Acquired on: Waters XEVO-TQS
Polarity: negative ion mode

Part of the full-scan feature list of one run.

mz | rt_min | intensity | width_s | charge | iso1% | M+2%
146.603 | 12.47 | 2.3e6 | 37 | - | - | -
214.914 | 12.47 | 2.2e6 | 21 | - | - | -
281.109 | 12.52 | 2.4e6 | 47 | - | - | -
215.042 | 12.52 | 2.2e6 | 16 | - | - | -
223.301 | 12.52 | 2.2e6 | 21 | - | - | -
338.533 | 12.56 | 6.8e6 | 40 | - | - | -
479.427 | 12.56 | 4.7e6 | 34 | - | - | -
312.862 | 12.56 | 2.6e6 | 24 | - | - | -
226.950 | 12.56 | 2.5e6 | 24 | - | - | -
299.098 | 12.56 | 2.4e6 | 24 | - | - | -
180.151 | 12.56 | 2.3e6 | 34 | - | - | -
268.754 | 12.56 | 2.3e6 | 50 | - | - | -
179.959 | 12.56 | 2.2e6 | 29 | - | - | -
296.922 | 12.60 | 9.8e6 | 169 | - | - | -
179.511 | 12.60 | 2.8e6 | 126 | - | - | -
256.655 | 12.60 | 2.5e6 | 47 | - | - | -
281.365 | 12.60 | 2.5e6 | 105 | - | - | -
341.093 | 12.60 | 2.3e6 | 76 | - | - | -
214.530 | 12.60 | 2.3e6 | 18 | - | - | -
212.865 | 12.60 | 2.2e6 | 13 | - | - | -
340.645 | 12.65 | 2.5e6 | 45 | - | - | -
298.970 | 12.65 | 2.4e6 | 16 | - | - | -
179.895 | 12.69 | 4.2e6 | 37 | - | - | -
340.453 | 12.69 | 4.1e6 | 45 | - | - | -
421.240 | 12.69 | 3.1e6 | 21 | - | - | -
341.157 | 12.69 | 2.9e6 | 40 | - | - | -
141.353 | 12.74 | 3.4e6 | 24 | - | - | -
324.449 | 12.74 | 3.3e6 | 53 | - | - | -
297.946 | 12.74 | 2.5e6 | 45 | - | - | -
478.787 | 12.82 | 6.1e6 | 18 | - | - | -
296.602 | 12.87 | 6.4e6 | 213 | - | - | -
179.767 | 12.87 | 2.5e6 | 50 | - | - | -
180.023 | 12.87 | 2.5e6 | 76 | - | - | -
280.789 | 12.91 | 2.9e6 | 29 | - | - | -
326.690 | 12.96 | 2.7e6 | 58 | - | - | -
269.330 | 12.96 | 2.3e6 | 32 | - | - | -
326.498 | 13.00 | 4.0e6 | 42 | - | - | -
146.731 | 13.00 | 3.3e6 | 66 | - | - | -
337.252 | 13.00 | 2.6e6 | 42 | - | - | -
281.173 | 13.00 | 2.5e6 | 148 | - | - | -
